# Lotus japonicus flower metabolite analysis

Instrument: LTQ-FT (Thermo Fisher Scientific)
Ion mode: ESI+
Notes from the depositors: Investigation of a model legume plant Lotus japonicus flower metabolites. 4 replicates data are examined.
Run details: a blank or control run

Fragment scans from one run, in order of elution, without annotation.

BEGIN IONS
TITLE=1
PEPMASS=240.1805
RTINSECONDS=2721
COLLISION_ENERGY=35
133.0552 111
177.0909 24
195.1415 999
196.1170 71
END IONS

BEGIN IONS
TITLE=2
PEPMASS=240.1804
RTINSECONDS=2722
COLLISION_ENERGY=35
89.1242 54
133.0527 130
177.0625 24
195.1124 999
196.1244 68
END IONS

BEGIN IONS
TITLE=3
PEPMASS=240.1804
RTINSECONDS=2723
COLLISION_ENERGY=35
89.0146 42
133.1457 89
177.1099 22
195.1240 999
196.1807 66
END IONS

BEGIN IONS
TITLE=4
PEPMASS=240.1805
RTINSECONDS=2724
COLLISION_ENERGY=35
88.9784 55
133.0332 132
177.0363 32
195.0644 999
196.1104 65
END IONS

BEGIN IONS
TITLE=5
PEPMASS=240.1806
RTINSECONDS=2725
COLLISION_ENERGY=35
89.0275 56
133.0379 127
176.9759 27
195.1146 999
196.1260 67
END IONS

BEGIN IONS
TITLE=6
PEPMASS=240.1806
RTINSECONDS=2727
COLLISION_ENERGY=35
88.9877 55
133.0502 143
177.0189 25
195.1249 999
196.1355 77
END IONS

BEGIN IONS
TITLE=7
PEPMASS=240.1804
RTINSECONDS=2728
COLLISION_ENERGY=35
89.1076 54
133.1770 121
177.0709 32
195.0908 999
196.1124 71
END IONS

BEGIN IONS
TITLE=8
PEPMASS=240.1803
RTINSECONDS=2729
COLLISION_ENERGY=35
88.9179 48
133.0252 115
177.0648 25
195.0564 999
196.1329 80
END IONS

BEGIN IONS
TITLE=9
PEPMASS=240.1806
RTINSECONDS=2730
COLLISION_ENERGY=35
89.1147 50
133.0908 110
177.0641 25
195.1121 999
196.1428 65
END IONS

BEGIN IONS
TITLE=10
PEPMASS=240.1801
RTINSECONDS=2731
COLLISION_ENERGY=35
88.9769 42
133.0588 116
177.0709 25
195.1105 999
196.1215 75
END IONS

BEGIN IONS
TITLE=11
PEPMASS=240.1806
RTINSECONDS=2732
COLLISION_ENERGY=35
89.0172 50
133.1167 137
177.1411 28
195.1248 999
196.1777 66
END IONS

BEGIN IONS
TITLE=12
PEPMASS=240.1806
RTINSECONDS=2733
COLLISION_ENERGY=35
89.0003 52
133.0441 115
177.0635 26
195.0473 999
196.1799 75
END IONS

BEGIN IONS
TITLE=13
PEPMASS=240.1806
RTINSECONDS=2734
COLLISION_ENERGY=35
89.0520 53
133.0047 121
177.0391 23
195.1301 999
196.2252 67
END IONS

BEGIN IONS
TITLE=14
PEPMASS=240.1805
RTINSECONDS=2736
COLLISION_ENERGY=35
89.0751 49
133.0646 106
177.0736 23
195.0641 999
196.1322 66
END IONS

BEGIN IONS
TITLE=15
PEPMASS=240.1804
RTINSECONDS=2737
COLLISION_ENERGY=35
89.0672 58
133.0382 135
177.0222 25
195.1273 999
196.1226 80
END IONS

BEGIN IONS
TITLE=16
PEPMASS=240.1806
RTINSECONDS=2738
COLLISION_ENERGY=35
89.0360 47
133.0642 108
177.0942 26
195.1198 999
196.1381 78
END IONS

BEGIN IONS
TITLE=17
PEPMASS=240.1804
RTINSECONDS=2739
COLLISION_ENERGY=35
89.1179 52
133.0550 145
177.0789 30
195.1237 999
196.1138 68
END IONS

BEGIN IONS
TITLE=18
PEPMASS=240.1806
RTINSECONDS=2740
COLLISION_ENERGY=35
89.0744 46
133.0585 115
177.1418 25
195.0712 999
196.1682 70
END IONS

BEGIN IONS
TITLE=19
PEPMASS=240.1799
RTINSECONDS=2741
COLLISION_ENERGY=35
89.0845 47
133.0292 100
176.9964 25
195.1160 999
196.2199 84
END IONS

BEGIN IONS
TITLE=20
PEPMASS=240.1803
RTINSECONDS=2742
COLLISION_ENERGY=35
88.9161 37
133.1269 108
195.1248 999
196.2012 93
END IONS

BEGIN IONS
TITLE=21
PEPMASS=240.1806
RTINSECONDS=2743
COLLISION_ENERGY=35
88.9895 50
133.1145 133
176.9464 30
195.1116 999
196.0770 74
END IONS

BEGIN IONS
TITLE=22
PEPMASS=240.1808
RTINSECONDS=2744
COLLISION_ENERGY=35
89.0136 46
133.1037 120
177.0063 24
195.0988 999
196.1136 59
END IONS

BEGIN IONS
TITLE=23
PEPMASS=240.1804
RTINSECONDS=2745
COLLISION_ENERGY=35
89.0800 52
133.0423 137
177.0756 27
195.0479 999
196.1436 74
END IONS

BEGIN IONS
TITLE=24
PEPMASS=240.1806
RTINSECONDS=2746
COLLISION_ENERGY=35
89.0846 54
133.0478 120
177.0349 22
195.0919 999
196.1723 62
END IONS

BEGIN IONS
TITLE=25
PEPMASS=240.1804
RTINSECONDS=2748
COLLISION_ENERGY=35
89.0696 49
133.0784 136
177.1089 33
195.0614 999
196.2090 81
END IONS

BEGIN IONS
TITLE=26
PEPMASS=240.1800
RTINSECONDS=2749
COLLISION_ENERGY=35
89.0323 49
133.0524 124
177.0445 23
195.0943 999
196.1222 62
END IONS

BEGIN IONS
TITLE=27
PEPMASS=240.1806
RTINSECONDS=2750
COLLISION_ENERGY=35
89.0176 46
133.0099 104
177.1686 22
195.1339 999
196.2270 77
END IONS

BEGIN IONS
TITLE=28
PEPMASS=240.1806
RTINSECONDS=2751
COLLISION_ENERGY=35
89.0869 43
133.0398 124
176.9703 28
195.1081 999
196.1078 79
END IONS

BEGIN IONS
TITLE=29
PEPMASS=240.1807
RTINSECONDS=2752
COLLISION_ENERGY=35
89.0837 49
133.1549 121
177.0825 27
195.1127 999
196.1929 74
END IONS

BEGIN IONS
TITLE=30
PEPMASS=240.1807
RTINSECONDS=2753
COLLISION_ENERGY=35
89.1249 48
132.9990 119
177.1082 28
195.1052 999
196.1436 73
END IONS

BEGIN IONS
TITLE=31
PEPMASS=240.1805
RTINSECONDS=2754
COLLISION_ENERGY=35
88.9916 49
133.1424 119
177.0672 22
195.0885 999
196.1007 64
END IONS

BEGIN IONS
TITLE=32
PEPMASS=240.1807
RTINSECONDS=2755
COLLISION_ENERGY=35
89.0822 49
133.0263 131
177.0757 29
195.0645 999
196.0775 73
END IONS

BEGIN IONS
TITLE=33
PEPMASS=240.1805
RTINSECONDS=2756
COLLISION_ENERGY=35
89.0195 52
132.9979 126
177.1017 26
195.1025 999
196.1520 56
END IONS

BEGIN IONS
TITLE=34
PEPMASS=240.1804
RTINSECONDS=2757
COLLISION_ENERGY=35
89.0117 43
133.0019 128
177.1019 30
195.1052 999
196.2022 86
END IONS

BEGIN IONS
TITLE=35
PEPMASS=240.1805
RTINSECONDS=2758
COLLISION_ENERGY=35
88.9878 51
133.0313 126
176.9912 28
195.1202 999
196.1374 62
END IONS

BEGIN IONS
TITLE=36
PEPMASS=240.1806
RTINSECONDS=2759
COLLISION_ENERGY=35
89.1182 48
133.0318 108
177.0392 30
195.1118 999
196.1073 71
END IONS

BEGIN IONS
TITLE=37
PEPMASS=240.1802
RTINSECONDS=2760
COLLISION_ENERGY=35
89.0077 61
133.1131 133
177.2008 29
195.0522 999
196.1300 58
END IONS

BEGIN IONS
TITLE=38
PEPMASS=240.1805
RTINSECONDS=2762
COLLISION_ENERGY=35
88.9908 57
132.9737 123
176.9972 22
195.0866 999
196.1110 85
END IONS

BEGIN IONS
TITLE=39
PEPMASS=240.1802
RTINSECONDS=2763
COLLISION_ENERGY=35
89.0628 43
133.0825 108
177.0497 21
195.0871 999
196.1909 80
END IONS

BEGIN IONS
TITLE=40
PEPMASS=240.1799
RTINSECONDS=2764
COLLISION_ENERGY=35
89.1207 46
133.0607 126
177.1452 30
195.0751 999
196.0886 75
END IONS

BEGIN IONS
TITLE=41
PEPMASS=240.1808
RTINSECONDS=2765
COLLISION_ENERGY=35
89.0841 49
133.0361 124
177.1493 25
195.1051 999
196.0806 73
END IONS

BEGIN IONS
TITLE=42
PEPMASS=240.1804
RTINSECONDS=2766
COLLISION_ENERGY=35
89.0648 59
133.0511 137
177.1372 33
195.1319 999
196.1582 66
END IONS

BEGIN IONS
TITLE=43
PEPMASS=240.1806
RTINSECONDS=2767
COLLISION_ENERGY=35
89.0351 48
133.0465 108
177.1638 22
195.1324 999
196.1928 70
END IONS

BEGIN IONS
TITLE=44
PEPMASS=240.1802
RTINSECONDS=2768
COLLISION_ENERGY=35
89.0753 44
133.0853 116
176.9741 21
195.0929 999
196.1158 62
END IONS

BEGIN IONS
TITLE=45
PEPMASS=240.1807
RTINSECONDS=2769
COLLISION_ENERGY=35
89.0626 51
133.0414 130
177.0591 31
195.1238 999
196.1448 70
END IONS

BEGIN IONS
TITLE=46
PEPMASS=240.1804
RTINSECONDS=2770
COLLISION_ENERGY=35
89.1208 52
133.0289 136
176.9890 29
195.1139 999
196.1324 69
END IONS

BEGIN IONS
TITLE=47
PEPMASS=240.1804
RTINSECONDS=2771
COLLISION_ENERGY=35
89.0912 31
133.1201 103
177.0052 24
195.1064 999
196.1782 65
END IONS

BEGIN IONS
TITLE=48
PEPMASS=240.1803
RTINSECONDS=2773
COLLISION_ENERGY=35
89.1036 55
133.0852 134
177.0094 29
195.1065 999
196.0984 68
END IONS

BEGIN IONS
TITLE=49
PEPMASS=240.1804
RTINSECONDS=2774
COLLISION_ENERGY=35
89.0061 48
133.0066 136
176.9628 23
195.1362 999
196.1912 81
END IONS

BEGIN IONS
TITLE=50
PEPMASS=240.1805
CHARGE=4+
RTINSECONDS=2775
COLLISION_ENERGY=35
89.0224 48
133.1487 111
177.0957 27
195.1159 999
196.1946 80
END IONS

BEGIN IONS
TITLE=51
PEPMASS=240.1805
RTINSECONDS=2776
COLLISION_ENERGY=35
89.0553 49
133.0289 134
176.9691 29
195.1135 999
196.1805 64
END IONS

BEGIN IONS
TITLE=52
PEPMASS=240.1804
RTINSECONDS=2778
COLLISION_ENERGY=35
89.1176 56
133.0387 112
177.2004 29
195.1504 999
196.1628 79
END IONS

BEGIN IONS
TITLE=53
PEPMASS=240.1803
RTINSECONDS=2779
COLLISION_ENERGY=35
88.9910 53
133.0028 121
177.0390 25
195.0866 999
196.1049 70
END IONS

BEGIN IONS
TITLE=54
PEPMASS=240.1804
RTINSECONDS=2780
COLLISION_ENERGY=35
89.0428 40
133.0636 105
177.1411 25
195.0559 999
196.1066 73
END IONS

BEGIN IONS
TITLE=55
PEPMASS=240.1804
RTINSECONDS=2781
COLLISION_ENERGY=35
89.0369 47
133.0222 129
177.0040 28
195.1099 999
196.1195 70
END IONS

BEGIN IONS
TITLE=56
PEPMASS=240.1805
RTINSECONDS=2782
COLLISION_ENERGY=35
89.0508 50
133.1786 113
176.9988 27
195.0786 999
196.0641 64
END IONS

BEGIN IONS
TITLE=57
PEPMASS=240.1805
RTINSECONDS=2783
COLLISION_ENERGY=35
89.0913 44
133.0568 116
177.0126 21
195.0993 999
196.1574 76
END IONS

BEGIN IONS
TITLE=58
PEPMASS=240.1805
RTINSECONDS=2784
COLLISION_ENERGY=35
89.0452 40
133.0976 106
177.1390 23
195.0819 999
196.1882 78
END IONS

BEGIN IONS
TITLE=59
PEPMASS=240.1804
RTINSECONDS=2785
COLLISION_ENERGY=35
88.9640 55
133.0249 146
177.0189 36
195.1181 999
196.1112 69
END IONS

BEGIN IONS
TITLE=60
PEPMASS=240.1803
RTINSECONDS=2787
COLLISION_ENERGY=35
89.0662 64
133.0793 135
176.9906 29
195.0820 999
196.1225 63
END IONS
